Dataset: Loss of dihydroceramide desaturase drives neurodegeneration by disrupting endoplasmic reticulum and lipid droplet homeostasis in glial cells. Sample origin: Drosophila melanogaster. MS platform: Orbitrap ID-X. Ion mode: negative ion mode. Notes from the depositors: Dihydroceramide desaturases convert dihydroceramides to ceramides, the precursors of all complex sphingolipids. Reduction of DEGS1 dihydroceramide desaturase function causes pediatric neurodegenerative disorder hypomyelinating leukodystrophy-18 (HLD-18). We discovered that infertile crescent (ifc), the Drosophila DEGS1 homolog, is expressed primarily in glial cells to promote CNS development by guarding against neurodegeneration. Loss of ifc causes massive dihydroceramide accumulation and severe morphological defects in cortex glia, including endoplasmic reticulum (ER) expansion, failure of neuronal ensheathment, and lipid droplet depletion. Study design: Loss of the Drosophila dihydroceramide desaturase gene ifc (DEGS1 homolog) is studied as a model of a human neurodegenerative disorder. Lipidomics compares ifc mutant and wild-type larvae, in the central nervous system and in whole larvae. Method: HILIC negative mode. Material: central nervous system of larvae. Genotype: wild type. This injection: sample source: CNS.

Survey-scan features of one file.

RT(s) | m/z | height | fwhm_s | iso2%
540 | 184.986 | 7.0e3 | 33 | -
540 | 122.036 | 2.4e3 | 38 | -
540 | 111.009 | 2.4e3 | 42 | -
540 | 360.971 | 1.9e3 | 17 | -
540 | 73.029 | 1.9e3 | 31 | -
542 | 85.029 | 3.4e3 | 11 | -
542 | 170.997 | 2.6e3 | 8 | -
542 | 168.991 | 2.1e3 | 11 | -
544 | 90.010 | 1.8e4 | 119 | -
544 | 194.906 | 1.7e4 | 21 | -
544 | 102.056 | 5.0e3 | 31 | -
544 | 117.019 | 4.2e3 | 13 | -
544 | 94.030 | 3.2e3 | 19 | -
544 | 86.025 | 3.2e3 | 17 | -
544 | 115.051 | 3.0e3 | 23 | -
544 | 115.040 | 2.7e3 | 8 | -
544 | 130.931 | 2.4e3 | 31 | -
544 | 192.025 | 2.1e3 | 15 | -
544 | 514.954 | 2.0e3 | 15 | -
546 | 157.052 | 1.1e4 | 27 | -
546 | 283.259 | 4.9e3 | 27 | -
546 | 157.123 | 4.9e3 | 25 | -
546 | 125.036 | 4.4e3 | 27 | -
546 | 118.041 | 4.1e3 | 25 | -
546 | 147.030 | 3.6e3 | 13 | -
546 | 166.957 | 2.8e3 | 11 | -
546 | 156.041 | 2.3e3 | 11 | -
546 | 122.025 | 2.3e3 | 19 | -
546 | 167.036 | 2.1e3 | 140 | -
546 | 195.906 | 2.0e3 | 21 | -
548 | 98.025 | 2.3e4 | 6 | -
548 | 111.020 | 5.8e3 | 15 | -
548 | 153.030 | 2.7e3 | 48 | -
548 | 132.057 | 2.6e3 | 17 | -
548 | 170.997 | 2.3e3 | 11 | -
548 | 107.050 | 2.0e3 | 11 | -
550 | 132.020 | 6.5e3 | 67 | -
550 | 164.072 | 4.0e3 | 92 | -
550 | 144.020 | 3.5e3 | 36 | -
550 | 143.035 | 3.0e3 | 25 | -
550 | 144.057 | 2.8e3 | 23 | -
550 | 74.993 | 2.3e3 | 13 | -
550 | 269.249 | 2.2e3 | 109 | -
550 | 164.046 | 1.8e3 | 17 | -
554 | 117.019 | 4.1e3 | 12 | -
554 | 139.051 | 2.9e3 | 33 | -
554 | 105.046 | 2.5e3 | 21 | -
554 | 212.835 | 2.2e3 | 149 | -
554 | 110.036 | 1.9e3 | 52 | -
554 | 129.038 | 1.8e3 | 15 | -
555 | 98.025 | 2.2e4 | 19 | -
555 | 110.025 | 3.3e3 | 34 | -
555 | 272.934 | 3.3e3 | 61 | -
555 | 127.897 | 2.4e3 | 29 | -
555 | 144.066 | 2.1e3 | 75 | -
557 | 171.103 | 3.4e3 | 33 | -
557 | 392.877 | 3.2e3 | 31 | -
557 | 112.004 | 2.7e3 | 13 | -
557 | 212.913 | 1.9e3 | 29 | -
557 | 184.051 | 1.9e3 | 13 | -
559 | 157.123 | 5.2e3 | 17 | -
559 | 147.030 | 3.0e3 | 8 | -
559 | 116.934 | 2.8e3 | 19 | -
559 | 158.036 | 2.7e3 | 19 | -
559 | 93.034 | 2.6e3 | 13 | -
559 | 103.015 | 2.2e3 | 13 | -
559 | 470.880 | 1.9e3 | 35 | -
561 | 125.900 | 4.9e3 | 35 | -
561 | 137.035 | 3.9e3 | 12 | -
561 | 141.030 | 3.8e3 | 10 | -
561 | 127.051 | 3.6e3 | 13 | -
561 | 120.057 | 3.6e3 | 15 | -
561 | 85.029 | 3.3e3 | 33 | -
561 | 216.925 | 3.2e3 | 40 | -
561 | 143.035 | 2.9e3 | 84 | -
561 | 86.025 | 2.6e3 | 15 | -
561 | 112.937 | 2.6e3 | 8 | -
561 | 215.937 | 2.5e3 | 25 | -
561 | 162.067 | 2.0e3 | 29 | -
561 | 106.965 | 1.9e3 | 29 | -
563 | 114.936 | 6.6e3 | 13 | -
563 | 144.975 | 6.1e3 | 17 | -
563 | 111.020 | 5.9e3 | 21 | -
563 | 142.051 | 5.1e3 | 8 | -
563 | 96.959 | 4.9e3 | 38 | -
563 | 176.961 | 3.5e3 | 35 | -
563 | 129.056 | 3.1e3 | 25 | -
563 | 160.025 | 3.1e3 | 15 | -
563 | 94.030 | 2.6e3 | 13 | -
563 | 115.040 | 2.6e3 | 23 | -
563 | 165.030 | 2.5e3 | 167 | -
563 | 150.056 | 2.3e3 | 35 | -
563 | 127.015 | 2.1e3 | 33 | -
563 | 82.041 | 1.8e3 | 35 | -
565 | 83.025 | 2.5e4 | 40 | -
565 | 74.994 | 3.3e3 | 15 | -
565 | 118.041 | 3.2e3 | 21 | -
565 | 105.046 | 2.9e3 | 17 | -
565 | 136.040 | 2.6e3 | 13 | -
565 | 146.036 | 2.1e3 | 33 | -
565 | 103.999 | 1.9e3 | 38 | -
567 | 96.009 | 4.4e3 | 11 | -
567 | 112.040 | 2.8e3 | 35 | -
567 | 115.051 | 2.3e3 | 15 | -
567 | 107.050 | 2.2e3 | 17 | -
567 | 104.035 | 2.0e3 | 33 | -
569 | 170.997 | 3.2e3 | 63 | -
569 | 122.025 | 2.0e3 | 10 | -
569 | 130.931 | 1.8e3 | 29 | -
571 | 91.030 | 2.1e4 | 8 | -
571 | 326.846 | 8.4e3 | 48 | -
571 | 124.040 | 3.2e3 | 17 | -
571 | 103.015 | 2.9e3 | 33 | -
571 | 122.036 | 2.2e3 | 34 | -
571 | 325.848 | 2.0e3 | 27 | -
571 | 73.029 | 1.9e3 | 15 | -
571 | 327.844 | 1.9e3 | 56 | -
571 | 115.076 | 1.9e3 | 17 | -
571 | 138.019 | 1.9e3 | 133 | -
573 | 96.970 | 2.5e4 | 25 | -
573 | 74.025 | 2.4e4 | 48 | -
573 | 86.975 | 1.3e4 | 79 | -
573 | 126.903 | 8.2e3 | 13 | -
573 | 121.029 | 7.3e3 | 313 | -
573 | 125.900 | 4.9e3 | 21 | -
573 | 111.056 | 3.3e3 | 23 | -
573 | 209.009 | 3.2e3 | 11 | -
573 | 154.026 | 3.0e3 | 44 | -
573 | 123.056 | 3.0e3 | 25 | -
573 | 252.934 | 2.9e3 | 96 | -
573 | 141.030 | 2.9e3 | 11 | -
573 | 93.035 | 2.8e3 | 27 | -
573 | 196.926 | 2.0e3 | 109 | -
573 | 85.004 | 1.8e3 | 29 | -
575 | 234.924 | 2.0e4 | 111 | -
575 | 548.867 | 6.6e3 | 52 | -
575 | 76.970 | 3.7e3 | 17 | -
575 | 100.040 | 3.1e3 | 25 | -
575 | 200.953 | 2.9e3 | 96 | -
575 | 115.040 | 2.9e3 | 12 | -
575 | 87.003 | 2.3e3 | 44 | -
575 | 129.039 | 2.2e3 | 29 | -
575 | 214.933 | 2.0e3 | 44 | -
575 | 173.047 | 1.9e3 | 63 | -
575 | 106.965 | 1.8e3 | 23 | -
575 | 207.015 | 1.8e3 | 44 | -
577 | 255.229 | 9.1e3 | 52 | -
577 | 83.024 | 5.9e3 | 21 | -
577 | 173.495 | 4.6e3 | 46 | -
577 | 157.123 | 4.5e3 | 23 | -
577 | 176.961 | 4.1e3 | 12 | -
577 | 130.051 | 3.8e3 | 13 | -
577 | 137.036 | 3.7e3 | 21 | -
577 | 86.025 | 3.5e3 | 42 | -
577 | 147.030 | 3.0e3 | 17 | -
577 | 120.057 | 3.0e3 | 12 | -
577 | 136.040 | 2.9e3 | 12 | -
577 | 156.057 | 1.9e3 | 19 | -
579 | 91.030 | 2.3e4 | 12 | -
579 | 130.087 | 2.3e4 | 209 | -
579 | 99.019 | 8.9e3 | 42 | -
579 | 93.019 | 5.2e3 | 69 | -
579 | 148.052 | 3.6e3 | 29 | -
579 | 87.045 | 2.9e3 | 15 | -
579 | 160.025 | 2.8e3 | 36 | -
579 | 94.030 | 2.7e3 | 19 | -
579 | 143.036 | 2.5e3 | 25 | -
579 | 127.015 | 2.4e3 | 33 | -
579 | 156.941 | 2.3e3 | 13 | -
580 | 107.934 | 4.3e3 | 33 | -
580 | 137.940 | 3.3e3 | 23 | -
580 | 132.057 | 2.8e3 | 21 | -
580 | 115.051 | 2.3e3 | 42 | -
580 | 146.036 | 1.9e3 | 19 | -
582 | 96.960 | 2.4e4 | 17 | -
582 | 144.975 | 5.4e3 | 19 | -
582 | 116.025 | 5.3e3 | 180 | -
582 | 109.041 | 4.7e3 | 56 | -
582 | 138.031 | 4.5e3 | 27 | -
582 | 106.041 | 4.3e3 | 40 | -
582 | 76.970 | 4.1e3 | 13 | -
582 | 175.960 | 3.6e3 | 29 | -
582 | 116.934 | 3.6e3 | 17 | -
582 | 158.036 | 3.5e3 | 12 | -
582 | 108.020 | 3.5e3 | 25 | -
582 | 124.040 | 3.3e3 | 21 | -
582 | 141.030 | 2.7e3 | 15 | -
582 | 122.025 | 2.4e3 | 13 | -
584 | 135.945 | 9.5e3 | 38 | -
584 | 114.936 | 7.1e3 | 27 | -
584 | 107.025 | 5.4e3 | 155 | -
584 | 96.009 | 5.1e3 | 40 | -
584 | 133.041 | 4.6e3 | 33 | -
584 | 176.961 | 4.3e3 | 17 | -
584 | 327.346 | 3.7e3 | 38 | -
584 | 136.040 | 3.4e3 | 58 | -
584 | 110.025 | 3.1e3 | 17 | -
584 | 157.949 | 2.9e3 | 67 | -
584 | 120.057 | 2.8e3 | 17 | -
584 | 112.004 | 2.7e3 | 40 | -
584 | 142.041 | 2.7e3 | 11 | -
584 | 143.108 | 2.4e3 | 77 | -
584 | 145.041 | 2.2e3 | 58 | -
584 | 350.913 | 2.1e3 | 31 | -
584 | 135.056 | 2.1e3 | 27 | -
586 | 126.903 | 7.9e3 | 10 | -
586 | 125.036 | 3.5e3 | 23 | -
586 | 154.942 | 3.3e3 | 23 | -
586 | 118.041 | 3.2e3 | 38 | -
586 | 158.950 | 2.7e3 | 52 | -
586 | 155.046 | 2.3e3 | 10 | -
586 | 160.015 | 2.1e3 | 80 | -
588 | 83.025 | 2.5e4 | 21 | -
588 | 111.020 | 5.2e3 | 35 | -
588 | 148.051 | 3.7e3 | 15 | -
588 | 175.960 | 3.6e3 | 15 | -
588 | 87.045 | 3.0e3 | 36 | -
588 | 115.040 | 2.9e3 | 17 | -
588 | 162.982 | 2.9e3 | 15 | -
588 | 105.046 | 2.6e3 | 8 | -
588 | 147.030 | 2.4e3 | 17 | -
588 | 158.082 | 2.3e3 | 90 | -
588 | 81.046 | 2.1e3 | 27 | -
588 | 133.014 | 1.9e3 | 56 | -
588 | 148.061 | 1.9e3 | 15 | -
588 | 160.949 | 1.8e3 | 27 | -
588 | 157.041 | 1.8e3 | 11 | -
590 | 74.994 | 4.6e3 | 63 | -
590 | 94.030 | 2.7e3 | 15 | -
590 | 123.056 | 2.3e3 | 10 | -
590 | 187.097 | 2.3e3 | 73 | -
590 | 145.041 | 1.8e3 | 65 | -
592 | 132.057 | 2.8e3 | 11 | -
592 | 137.940 | 2.6e3 | 21 | -
594 | 96.960 | 2.2e4 | 38 | -
594 | 112.040 | 2.7e3 | 8 | -
596 | 91.030 | 2.3e4 | 44 | -
596 | 157.052 | 1.1e4 | 34 | -
596 | 157.123 | 4.5e3 | 15 | -
596 | 136.051 | 3.8e3 | 21 | -
596 | 141.030 | 3.6e3 | 15 | -
596 | 111.056 | 3.3e3 | 44 | -
596 | 116.934 | 2.7e3 | 11 | -
596 | 105.046 | 2.7e3 | 17 | -
596 | 107.050 | 2.3e3 | 33 | -
596 | 155.036 | 2.0e3 | 38 | -
596 | 106.965 | 1.9e3 | 33 | -
596 | 131.091 | 1.8e3 | 94 | -
598 | 83.025 | 2.5e4 | 17 | -
598 | 98.025 | 2.4e4 | 40 | -
598 | 526.886 | 8.3e3 | 106 | -
598 | 78.959 | 7.6e3 | 21 | -
598 | 130.051 | 4.4e3 | 25 | -
598 | 102.056 | 4.3e3 | 21 | -
598 | 394.873 | 3.5e3 | 15 | -
598 | 214.933 | 2.2e3 | 42 | -
598 | 724.827 | 1.9e3 | 31 | -
600 | 114.936 | 6.4e3 | 10 | -
600 | 94.013 | 4.8e3 | 77 | -
600 | 144.975 | 4.8e3 | 15 | -
600 | 392.877 | 3.6e3 | 88 | -
601 | 126.903 | 8.5e3 | 23 | -
601 | 125.900 | 4.9e3 | 13 | -
601 | 196.976 | 3.9e3 | 8 | -
601 | 100.040 | 3.3e3 | 27 | -
601 | 123.056 | 3.1e3 | 12 | -
601 | 171.103 | 2.7e3 | 21 | -
601 | 150.056 | 2.6e3 | 21 | -
601 | 103.015 | 2.5e3 | 15 | -
603 | 74.025 | 2.4e4 | 23 | -
603 | 142.051 | 5.6e3 | 56 | -
603 | 85.029 | 3.7e3 | 17 | -
603 | 144.020 | 3.2e3 | 54 | -
603 | 158.036 | 3.1e3 | 29 | -
603 | 93.035 | 3.0e3 | 23 | -
603 | 274.882 | 2.8e3 | 33 | -
603 | 155.046 | 2.8e3 | 25 | -
603 | 143.036 | 2.1e3 | 23 | -
603 | 170.036 | 2.1e3 | 71 | -
603 | 272.924 | 2.0e3 | 15 | -
603 | 156.057 | 2.0e3 | 27 | -
603 | 72.993 | 1.8e3 | 94 | -
605 | 96.970 | 1.9e4 | 83 | -
605 | 106.041 | 3.9e3 | 25 | -
605 | 117.019 | 3.9e3 | 6 | -
605 | 336.845 | 3.4e3 | 23 | -
605 | 142.041 | 2.7e3 | 23 | -
605 | 143.071 | 2.0e3 | 61 | -
605 | 162.067 | 1.9e3 | 36 | -
607 | 107.934 | 4.3e3 | 17 | -
607 | 129.056 | 3.1e3 | 44 | -
607 | 129.019 | 3.0e3 | 23 | -
607 | 98.967 | 3.0e3 | 21 | -
607 | 154.942 | 2.8e3 | 27 | -
607 | 138.935 | 2.8e3 | 69 | -
607 | 112.040 | 2.7e3 | 19 | -
607 | 139.051 | 2.6e3 | 31 | -
607 | 127.897 | 1.8e3 | 40 | -
609 | 119.025 | 1.8e4 | 192 | -
609 | 157.052 | 1.0e4 | 31 | -
609 | 173.494 | 4.6e3 | 29 | -
609 | 102.056 | 3.4e3 | 8 | -
611 | 327.840 | 6.6e3 | 44 | -
611 | 128.034 | 6.1e3 | 8 | -
611 | 110.025 | 3.2e3 | 35 | -
611 | 158.950 | 3.2e3 | 13 | -
611 | 132.057 | 2.5e3 | 19 | -
611 | 147.030 | 2.4e3 | 25 | -
611 | 144.066 | 2.0e3 | 23 | -
613 | 109.041 | 4.7e3 | 29 | -
613 | 120.057 | 3.5e3 | 19 | -
613 | 105.046 | 2.5e3 | 17 | -
613 | 117.929 | 2.5e3 | 17 | -
613 | 146.036 | 2.4e3 | 33 | -
613 | 317.860 | 2.4e3 | 91 | -
613 | 146.025 | 1.9e3 | 110 | -
615 | 372.890 | 6.0e3 | 158 | -
615 | 176.961 | 4.2e3 | 13 | -
615 | 127.051 | 3.1e3 | 25 | -
615 | 94.030 | 2.7e3 | 23 | -
615 | 123.056 | 2.7e3 | 19 | -
615 | 127.015 | 2.1e3 | 25 | -
615 | 113.024 | 2.0e3 | 50 | -
615 | 225.004 | 1.9e3 | 15 | -
615 | 108.045 | 1.8e3 | 23 | -
617 | 174.953 | 1.2e4 | 37 | -
617 | 125.900 | 5.5e3 | 10 | -
617 | 137.035 | 3.7e3 | 12 | -
617 | 171.102 | 3.1e3 | 17 | -
617 | 86.025 | 2.6e3 | 17 | -
617 | 153.030 | 2.1e3 | 44 | -
619 | 93.000 | 6.5e3 | 15 | -
619 | 102.056 | 4.5e3 | 15 | -
619 | 157.123 | 4.1e3 | 19 | -
619 | 148.051 | 3.4e3 | 42 | -
619 | 138.935 | 3.2e3 | 50 | -
619 | 115.040 | 2.8e3 | 27 | -
619 | 81.046 | 2.6e3 | 12 | -
619 | 107.050 | 2.1e3 | 21 | -
619 | 87.003 | 1.9e3 | 31 | -
619 | 101.061 | 1.9e3 | 33 | -
619 | 117.046 | 1.8e3 | 35 | -
621 | 99.019 | 7.6e3 | 8 | -
621 | 144.975 | 5.7e3 | 17 | -
621 | 116.927 | 5.7e3 | 8 | -
621 | 128.034 | 5.3e3 | 8 | -
621 | 117.019 | 4.7e3 | 81 | -
621 | 124.040 | 3.7e3 | 29 | -
621 | 157.949 | 3.5e3 | 23 | -
621 | 154.026 | 2.8e3 | 31 | -
623 | 126.903 | 8.2e3 | 8 | -
623 | 125.900 | 5.3e3 | 17 | -
623 | 138.031 | 4.4e3 | 13 | -
623 | 173.495 | 3.8e3 | 23 | -
623 | 98.967 | 2.7e3 | 10 | -
623 | 143.108 | 2.4e3 | 31 | -
623 | 122.036 | 2.3e3 | 46 | -
623 | 127.897 | 2.3e3 | 31 | -
623 | 168.020 | 2.3e3 | 89 | -
623 | 134.036 | 2.1e3 | 17 | -
623 | 135.056 | 2.0e3 | 25 | -
625 | 214.937 | 2.3e4 | 173 | -
625 | 97.040 | 5.2e3 | 37 | -
625 | 175.960 | 4.0e3 | 73 | -
625 | 130.051 | 3.8e3 | 10 | -
625 | 100.040 | 3.4e3 | 23 | -
625 | 158.950 | 2.9e3 | 15 | -
625 | 170.997 | 2.5e3 | 13 | -
625 | 122.025 | 2.4e3 | 29 | -
625 | 350.913 | 2.1e3 | 15 | -
626 | 74.025 | 2.3e4 | 17 | -
628 | 88.040 | 9.4e3 | 17 | -
628 | 118.942 | 4.4e3 | 10 | -
628 | 129.056 | 3.2e3 | 23 | -
628 | 86.025 | 2.6e3 | 15 | -
628 | 158.925 | 2.5e3 | 12 | -
628 | 131.035 | 2.1e3 | 50 | -
628 | 150.056 | 1.9e3 | 21 | -
628 | 71.014 | 1.9e3 | 52 | -
630 | 78.959 | 7.4e3 | 33 | -
630 | 144.975 | 4.7e3 | 12 | -
630 | 103.015 | 2.9e3 | 15 | -
630 | 155.046 | 2.8e3 | 19 | -
630 | 123.056 | 2.7e3 | 15 | -
630 | 160.025 | 2.6e3 | 8 | -
630 | 81.046 | 2.1e3 | 10 | -
632 | 90.010 | 1.8e4 | 203 | -
632 | 130.051 | 4.5e3 | 12 | -
632 | 112.004 | 3.7e3 | 12 | -
632 | 74.993 | 3.1e3 | 12 | -
632 | 98.967 | 2.7e3 | 10 | -
632 | 129.030 | 2.0e3 | 66 | -
634 | 91.030 | 2.3e4 | 17 | -
634 | 159.031 | 4.9e3 | 42 | -
634 | 137.035 | 3.5e3 | 17 | -
634 | 99.926 | 3.2e3 | 12 | -
634 | 194.906 | 3.2e3 | 8 | -
634 | 87.045 | 2.9e3 | 23 | -
636 | 83.024 | 6.2e3 | 35 | -
636 | 157.123 | 5.3e3 | 39 | -
